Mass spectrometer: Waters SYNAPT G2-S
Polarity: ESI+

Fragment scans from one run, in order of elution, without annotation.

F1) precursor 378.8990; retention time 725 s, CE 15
mz,intensity
171.065,44
175.962,54
181.939,35
189.777,100
197.185,59
283.135,41
288.331,75
310.196,34
331.740,63
363.294,46

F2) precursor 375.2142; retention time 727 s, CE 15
mz,intensity
121.077,27
207.042,21
219.116,46
219.179,100
225.026,24
255.240,30
275.119,31
320.121,26
329.135,21
358.248,50

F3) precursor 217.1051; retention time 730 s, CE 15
mz,intensity
109.013,68
118.063,68
151.111,46
162.108,71
172.076,62
175.122,44
177.047,59
189.093,50
201.145,56
203.146,100

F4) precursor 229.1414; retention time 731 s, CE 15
mz,intensity
130.068,47
134.071,53
139.896,53
145.075,100
156.069,51
162.106,33
172.086,84
173.069,51
185.099,44
229.142,51

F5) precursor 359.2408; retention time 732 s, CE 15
mz,intensity
207.121,7
254.199,9
261.233,6
271.832,10
276.936,6
302.191,11
318.729,9
322.932,7
324.021,7
359.239,100

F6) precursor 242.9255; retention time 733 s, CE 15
mz,intensity
150.105,53
172.108,62
186.103,42
187.097,55
200.142,57
201.112,53
211.063,40
211.088,100
219.155,47
231.101,72

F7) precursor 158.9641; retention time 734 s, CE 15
mz,intensity
115.055,56
117.071,100
131.075,69
140.108,62
141.056,49
143.068,62
144.068,96
145.079,60
147.079,62

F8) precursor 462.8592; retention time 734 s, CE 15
mz,intensity
122.925,100
176.936,28
242.927,45
321.004,52
337.151,45
372.667,41
388.841,40
448.358,33

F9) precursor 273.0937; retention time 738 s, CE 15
mz,intensity
135.105,30
142.951,26
144.083,35
154.081,33
173.130,54
201.103,50
205.831,54
213.804,28
256.267,61
273.094,100

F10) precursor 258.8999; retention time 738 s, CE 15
mz,intensity
133.074,44
135.106,38
197.108,62
200.116,50
204.116,100
211.898,42
218.180,85
234.221,37
244.168,44
255.007,60

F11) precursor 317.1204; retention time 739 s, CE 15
mz,intensity
120.081,75
154.063,21
195.100,33
199.132,22
235.135,35
254.745,32
263.059,20
297.012,38
303.139,28
317.122,100

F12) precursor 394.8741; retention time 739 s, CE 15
mz,intensity
106.950,51
122.925,67
142.944,56
190.159,92
212.007,49
272.149,49
336.222,79
344.768,100
357.141,59
381.139,51

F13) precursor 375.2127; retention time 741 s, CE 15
mz,intensity
135.856,39
158.163,62
232.975,58
235.830,48
252.059,46
266.886,42
293.052,77
293.326,100
296.766,52
369.210,44

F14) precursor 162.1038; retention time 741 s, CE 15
mz,intensity
105.076,88
106.069,44
119.061,63
121.090,61
122.083,51
123.014,44
131.073,85
146.060,93
147.077,46
162.103,100

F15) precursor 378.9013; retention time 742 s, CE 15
mz,intensity
201.047,69
227.115,58
266.179,77
333.699,62
342.820,100
375.335,62

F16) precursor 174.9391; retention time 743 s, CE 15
mz,intensity
118.064,49
120.083,100
130.066,51
132.068,87
134.084,78
135.015,51
135.093,35
136.024,36
145.085,27
163.031,44

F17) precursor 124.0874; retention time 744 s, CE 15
mz,intensity
105.979,48
106.066,30
107.062,26
117.937,26
118.040,31
124.085,100

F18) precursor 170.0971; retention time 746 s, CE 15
mz,intensity
130.967,41
131.074,31
132.053,28
132.082,33
133.064,60
142.075,49
152.061,49
152.104,23
154.065,32
170.100,100

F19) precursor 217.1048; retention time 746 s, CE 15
mz,intensity
120.068,100
123.091,42
147.089,37
160.090,47
163.035,52
169.076,42
173.109,47
186.082,46
190.084,49
217.101,51

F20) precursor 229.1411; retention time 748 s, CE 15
mz,intensity
105.047,47
122.074,52
131.060,61
136.111,65
147.090,61
151.098,53
160.087,40
171.105,44
189.111,45
229.144,100

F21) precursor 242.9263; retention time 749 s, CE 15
mz,intensity
123.079,47
123.093,44
136.990,34
180.033,31
188.782,39
192.153,33
198.063,35
205.110,37
206.044,100
237.995,33

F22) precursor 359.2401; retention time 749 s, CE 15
mz,intensity
106.995,13
107.986,10
187.233,17
268.299,20
280.991,14
298.693,17
314.339,8
330.768,8
350.247,12
359.243,100

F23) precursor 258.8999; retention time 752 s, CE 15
mz,intensity
116.088,98
136.088,67
137.944,96
145.048,70
145.053,68
152.045,84
152.967,100
175.203,63
186.106,68
214.147,79

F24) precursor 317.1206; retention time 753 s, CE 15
mz,intensity
204.079,41
239.891,30
242.903,30
247.223,27
249.111,100
254.998,21
259.137,29
270.306,29
277.174,21
317.118,99

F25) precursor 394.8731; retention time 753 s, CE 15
mz,intensity
125.040,45
134.096,45
158.908,64
192.031,38
284.194,100
320.134,57
353.179,38
354.025,62
374.685,45
375.336,38

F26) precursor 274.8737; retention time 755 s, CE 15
mz,intensity
122.166,27
122.998,26
149.021,36
155.060,32
159.109,33
180.080,93
201.044,52
201.048,100
215.155,35
257.183,68

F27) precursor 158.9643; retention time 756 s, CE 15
mz,intensity
131.063,96
135.081,88
136.017,100
144.086,100
147.081,62

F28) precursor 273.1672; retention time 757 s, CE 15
mz,intensity
173.072,74
181.849,57
184.218,61
194.039,54
196.023,90
223.925,93
225.774,71
230.075,72
257.111,67
273.167,100

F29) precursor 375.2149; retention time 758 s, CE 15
mz,intensity
106.951,39
171.104,78
193.132,68
234.076,39
302.185,51
372.704,54
375.215,100

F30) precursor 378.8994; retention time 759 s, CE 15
mz,intensity
123.910,33
147.987,49
214.099,44
228.806,60
232.078,42
279.093,62
305.305,100
308.149,47
310.663,31
325.370,69

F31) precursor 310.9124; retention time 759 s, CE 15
mz,intensity
105.073,100
157.094,97
200.115,52
224.117,66
268.259,69
269.134,76
293.293,69

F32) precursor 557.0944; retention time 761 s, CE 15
mz,intensity
158.032,4
278.025,4
323.046,5
393.871,4
461.558,5
510.282,4
541.343,5
551.896,4
553.447,4
557.095,100

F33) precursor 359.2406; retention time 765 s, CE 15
mz,intensity
159.120,14
224.027,10
242.903,12
254.933,12
256.014,14
276.300,18
276.864,11
300.342,13
305.736,14
359.239,100

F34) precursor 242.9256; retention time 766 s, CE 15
mz,intensity
133.076,68
142.954,52
173.095,100
176.121,54
182.191,50
186.106,64
190.067,46
204.150,55
211.121,46
212.882,59

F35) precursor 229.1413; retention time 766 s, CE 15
mz,intensity
118.065,70
147.077,37
148.087,40
151.075,40
172.085,51
172.090,44
174.066,48
177.127,58
187.112,55
188.067,100

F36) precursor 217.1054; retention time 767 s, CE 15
mz,intensity
127.005,56
140.069,54
146.070,46
147.093,40
153.149,46
178.120,72
190.136,95
196.161,100
204.100,40
206.086,60

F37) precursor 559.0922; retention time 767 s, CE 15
mz,intensity
105.085,42
122.925,45
137.133,34
159.143,43
190.913,38
367.101,39
505.402,68
539.221,100
542.428,63
548.466,59

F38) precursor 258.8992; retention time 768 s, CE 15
mz,intensity
106.844,79
112.106,85
119.085,100
130.064,79
131.064,79
161.057,81
185.109,82
195.140,82
233.208,85
235.135,88

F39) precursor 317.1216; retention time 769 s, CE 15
mz,intensity
150.065,49
201.148,100
211.123,59
213.112,90
221.095,61
221.833,73
230.828,51
240.860,54
294.297,68
317.122,65

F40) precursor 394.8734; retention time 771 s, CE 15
mz,intensity
105.012,47
122.923,100
212.117,51
226.117,45
268.863,60
293.058,40
329.072,68
348.865,30
357.149,68
380.231,38

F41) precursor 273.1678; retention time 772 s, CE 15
mz,intensity
119.997,100
121.895,52
149.863,45
155.924,46
160.097,69
174.103,60
201.817,57
222.068,66
253.145,51
273.164,68

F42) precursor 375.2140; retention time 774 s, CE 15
mz,intensity
126.054,44
138.092,27
170.084,100
177.075,46
236.088,21

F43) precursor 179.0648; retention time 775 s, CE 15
mz,intensity
104.050,34
107.086,34
122.092,36
132.067,27
135.015,70
164.041,100
167.068,36
179.061,34

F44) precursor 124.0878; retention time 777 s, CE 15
mz,intensity
107.061,48
110.006,86
110.112,55
110.916,73
112.085,59
116.063,86
121.846,43
124.085,100

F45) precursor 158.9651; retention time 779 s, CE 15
mz,intensity
116.060,55
120.085,50
130.065,45
141.056,52
142.070,95
146.095,62
147.081,57
156.079,100

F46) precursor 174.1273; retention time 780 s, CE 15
mz,intensity
114.142,48
116.057,58
126.134,100
127.988,52
130.065,55
132.080,48
158.100,57
158.207,62
161.095,75
174.126,45

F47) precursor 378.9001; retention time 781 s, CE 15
mz,intensity
115.929,30
121.067,49
138.951,42
187.097,75
246.086,100
342.025,79
361.200,62

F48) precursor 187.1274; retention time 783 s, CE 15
mz,intensity
108.054,78
131.061,52
131.082,78
132.082,33
133.074,100
144.047,69
147.095,52
171.090,33
175.114,52
187.126,65

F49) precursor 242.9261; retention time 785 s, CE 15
mz,intensity
107.087,23
124.089,100
173.108,26
177.838,28
185.083,23
186.103,24
202.232,23
227.141,38
228.126,26
229.071,29

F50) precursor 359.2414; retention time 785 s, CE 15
mz,intensity
126.853,7
212.155,8
228.963,7
251.140,12
254.796,8
279.120,7
313.203,14
333.744,15
334.920,7
359.239,100

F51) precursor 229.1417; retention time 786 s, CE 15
mz,intensity
120.083,72
133.065,100
144.081,68
145.079,52
148.088,48
156.068,48
161.112,52
172.080,52
175.099,54
201.111,56

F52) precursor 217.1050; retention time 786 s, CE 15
mz,intensity
133.078,76
149.084,56
161.104,59
174.103,79
178.126,100
185.097,62
187.109,79
202.098,97
205.087,62
217.103,55

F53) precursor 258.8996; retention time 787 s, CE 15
mz,intensity
103.055,54
156.070,88
157.077,54
193.102,100
195.091,66
201.007,60
218.123,49
241.111,91
243.129,54
244.142,77

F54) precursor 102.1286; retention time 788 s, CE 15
mz,intensity
102.128,100

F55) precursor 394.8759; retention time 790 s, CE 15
mz,intensity
122.924,38
148.082,43
148.144,62
174.077,43
231.124,56
272.146,100
274.704,49
278.134,49
323.262,59
356.093,56

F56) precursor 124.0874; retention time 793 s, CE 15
mz,intensity
101.102,20
105.954,50
108.987,20
116.146,23
116.927,19
121.898,23
121.924,20
124.086,100

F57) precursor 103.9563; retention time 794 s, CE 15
mz,intensity
102.885,100

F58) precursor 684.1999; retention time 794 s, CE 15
mz,intensity
207.032,26
221.085,28
266.999,16
281.047,16
324.987,29
341.018,100
342.022,18
400.984,17
429.086,33
684.202,21

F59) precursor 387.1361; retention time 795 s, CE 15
mz,intensity
144.046,33
149.025,35
184.887,36
207.756,100
252.876,58
293.211,40
316.266,49
329.232,42
338.943,40
359.134,47

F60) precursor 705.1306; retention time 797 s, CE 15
mz,intensity
112.898,6
252.745,5
350.961,5
358.366,6
419.887,5
433.987,5
503.753,5
585.641,5
700.489,7
705.129,100

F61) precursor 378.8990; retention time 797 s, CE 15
mz,intensity
123.850,100
134.049,57
192.999,51
215.097,37
250.897,39
279.093,36
340.162,64
341.013,45
341.020,64
372.378,40

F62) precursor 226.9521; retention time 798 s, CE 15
mz,intensity
113.033,24
120.056,32
133.065,25
157.079,24
172.088,26
174.102,22
189.107,31
189.116,34
191.118,21
213.113,100

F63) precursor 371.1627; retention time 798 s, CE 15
mz,intensity
154.018,18
251.241,20
263.862,28
268.000,25
270.078,31
282.098,23
286.151,15
311.252,34
355.382,15
371.164,100

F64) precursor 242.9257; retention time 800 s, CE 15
mz,intensity
107.060,55
124.088,100
148.087,60
150.089,30
169.088,39
184.112,47
202.116,33
216.125,33
238.225,33
240.906,30

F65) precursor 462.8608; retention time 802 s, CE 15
mz,intensity
106.951,62
122.921,28
122.926,100
124.086,23
171.993,21
176.939,21
216.126,31
343.172,26
352.985,21
385.288,30

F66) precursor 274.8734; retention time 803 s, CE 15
mz,intensity
112.990,38
119.088,69
124.087,67
129.041,46
171.079,44
173.116,46
201.049,100
220.095,41
226.108,46
237.116,96

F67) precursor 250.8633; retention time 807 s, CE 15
mz,intensity
124.906,74
132.896,42
132.907,38
140.917,100
148.053,41
151.869,35
163.932,50
168.006,38
168.868,45
168.908,67

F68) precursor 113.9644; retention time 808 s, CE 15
mz,intensity
101.945,71
102.103,71
103.854,100
103.886,86
109.864,52

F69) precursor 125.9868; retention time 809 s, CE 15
mz,intensity
119.239,94
120.006,100
124.026,82

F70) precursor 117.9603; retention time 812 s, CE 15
mz,intensity
107.076,100

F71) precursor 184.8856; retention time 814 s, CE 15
mz,intensity
102.892,43
105.054,100
127.055,43
128.944,80
137.965,43
143.918,57
159.971,89
160.079,63
171.102,74

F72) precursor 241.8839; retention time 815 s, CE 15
mz,intensity
100.022,89
103.954,51
123.986,65
145.054,49
162.912,100
164.876,62
165.900,51
203.840,51
236.854,68

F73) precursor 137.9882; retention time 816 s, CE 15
mz,intensity
105.850,69
107.011,100
114.838,52
119.133,42
133.109,76
135.819,55
137.989,58

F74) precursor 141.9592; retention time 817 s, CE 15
mz,intensity
100.955,47
103.957,56
130.911,44
136.821,100

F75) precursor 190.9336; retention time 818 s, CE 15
mz,intensity
105.047,58
107.049,100
129.937,50
132.905,71
135.172,67
148.120,70
178.073,49

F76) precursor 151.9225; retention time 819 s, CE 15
mz,intensity
111.967,15
113.964,100
122.027,24
122.616,15

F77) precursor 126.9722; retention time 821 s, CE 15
mz,intensity
101.917,54
101.974,100
105.065,40
112.909,43
122.965,43
124.136,69

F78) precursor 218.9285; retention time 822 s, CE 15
mz,intensity
102.952,23
115.053,33
116.922,22
136.923,49
136.931,100
140.924,34
177.039,31
177.053,22
202.097,49
203.046,34

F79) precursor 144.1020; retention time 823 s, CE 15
mz,intensity
103.054,72
144.099,100

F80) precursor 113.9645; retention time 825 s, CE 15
mz,intensity
101.661,35
104.058,30
107.966,37
110.722,100
111.439,33
111.834,26

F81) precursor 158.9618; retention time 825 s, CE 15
mz,intensity
116.973,21
135.213,100
151.692,21

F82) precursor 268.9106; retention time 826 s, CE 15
mz,intensity
112.920,34
132.903,100
149.907,74
166.932,63
169.870,50
181.876,34
183.818,26
212.133,48
217.905,57
228.893,27

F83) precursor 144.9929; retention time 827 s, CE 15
mz,intensity
144.104,100

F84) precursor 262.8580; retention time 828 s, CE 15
mz,intensity
132.903,26
133.912,78
134.911,24
138.963,16
147.892,17
150.916,54
151.914,18
151.922,100
160.967,16
178.909,25

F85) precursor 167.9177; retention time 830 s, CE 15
mz,intensity
108.975,100
112.957,64
121.971,76
130.066,67
136.008,31
153.066,93

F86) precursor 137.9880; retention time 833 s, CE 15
mz,intensity
101.104,52
113.120,100
122.940,39
123.999,35

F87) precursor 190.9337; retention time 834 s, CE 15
mz,intensity
114.961,81
119.049,48
121.064,90
132.897,52
153.912,61
162.984,61
163.017,61
179.049,100

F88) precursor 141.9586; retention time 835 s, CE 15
mz,intensity
128.625,100

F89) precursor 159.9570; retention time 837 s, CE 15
mz,intensity
117.073,100

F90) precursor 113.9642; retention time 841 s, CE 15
mz,intensity
100.777,46
101.535,58
107.300,34
107.742,100
109.382,46
109.602,54

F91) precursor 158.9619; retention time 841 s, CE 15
mz,intensity
129.122,100

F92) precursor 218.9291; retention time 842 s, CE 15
mz,intensity
115.057,33
116.950,34
118.921,100
130.899,72
132.905,46
138.968,28
139.057,52
145.100,36
217.082,28

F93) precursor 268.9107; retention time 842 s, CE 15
mz,intensity
130.913,52
132.907,100
144.869,47
148.921,78
155.862,45
166.930,50
168.868,48
173.915,69
195.872,69
212.870,52

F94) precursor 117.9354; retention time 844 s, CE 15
mz,intensity
104.166,71
107.357,52
109.101,68
115.798,100

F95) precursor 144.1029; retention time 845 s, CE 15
mz,intensity
128.072,100
144.102,92

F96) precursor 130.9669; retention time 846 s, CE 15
mz,intensity
100.956,100

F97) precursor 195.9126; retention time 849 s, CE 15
mz,intensity
113.967,53
117.935,65
120.955,58
126.978,100
131.862,53
141.831,36
149.195,51
149.905,60
181.229,56
188.856,96

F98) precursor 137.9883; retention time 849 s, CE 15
mz,intensity
100.164,96
118.772,96
118.815,100

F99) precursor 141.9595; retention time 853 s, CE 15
mz,intensity
115.056,63
118.175,100
128.072,66
129.070,81

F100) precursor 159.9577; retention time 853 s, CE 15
mz,intensity
111.743,100

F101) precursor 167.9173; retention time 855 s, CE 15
mz,intensity
141.041,70
143.087,87
150.912,100

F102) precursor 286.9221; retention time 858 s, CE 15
mz,intensity
113.951,22
172.865,31
199.860,37
209.870,50
209.876,100
210.870,25
211.866,48
212.867,24
227.886,43
229.881,22

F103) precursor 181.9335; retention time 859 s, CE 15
mz,intensity
162.080,100

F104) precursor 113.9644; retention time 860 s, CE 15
mz,intensity
113.706,100

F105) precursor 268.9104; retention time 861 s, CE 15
mz,intensity
132.905,100
133.912,41
162.904,41
174.903,48
184.859,44
185.930,79
187.136,38
210.880,73
216.877,51
219.860,81

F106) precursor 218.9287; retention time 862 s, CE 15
mz,intensity
116.950,22
118.922,100
120.954,27
131.899,30
132.903,34
136.931,45
151.175,23
151.923,36
182.974,23
190.998,28

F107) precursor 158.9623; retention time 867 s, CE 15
mz,intensity
133.078,59
134.105,59
142.088,100
144.075,67

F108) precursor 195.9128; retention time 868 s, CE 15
mz,intensity
108.068,36
116.952,59
118.921,78
123.112,39
134.885,36
138.919,67
167.140,100
169.084,36
172.946,38
194.047,45

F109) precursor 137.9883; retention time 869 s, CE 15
mz,intensity
132.946,100

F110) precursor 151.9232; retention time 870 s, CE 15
mz,intensity
113.964,100

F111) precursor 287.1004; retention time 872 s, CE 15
mz,intensity
149.907,36
198.934,32
204.816,32
209.874,100
210.876,86
212.873,72
227.886,44
246.150,27
255.746,34
284.940,30

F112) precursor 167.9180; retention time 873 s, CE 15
mz,intensity
164.993,100

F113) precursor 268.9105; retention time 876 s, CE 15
mz,intensity
128.909,30
133.915,29
153.825,34
164.930,38
182.906,27
184.913,40
185.887,44
197.885,27
210.881,100
215.890,31

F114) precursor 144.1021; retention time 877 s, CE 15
mz,intensity
117.290,100
144.104,70

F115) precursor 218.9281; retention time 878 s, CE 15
mz,intensity
118.919,100
136.934,21
140.924,41
147.079,20
150.039,44
152.066,39
157.876,56
158.100,51

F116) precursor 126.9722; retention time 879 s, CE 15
mz,intensity
127.055,100

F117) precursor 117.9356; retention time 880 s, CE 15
mz,intensity
108.209,100
114.678,97

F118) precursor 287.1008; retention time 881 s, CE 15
mz,intensity
149.909,16
167.996,10
186.137,14
206.008,12
209.873,100
209.879,27
210.879,14
211.869,16
250.899,10
251.901,15
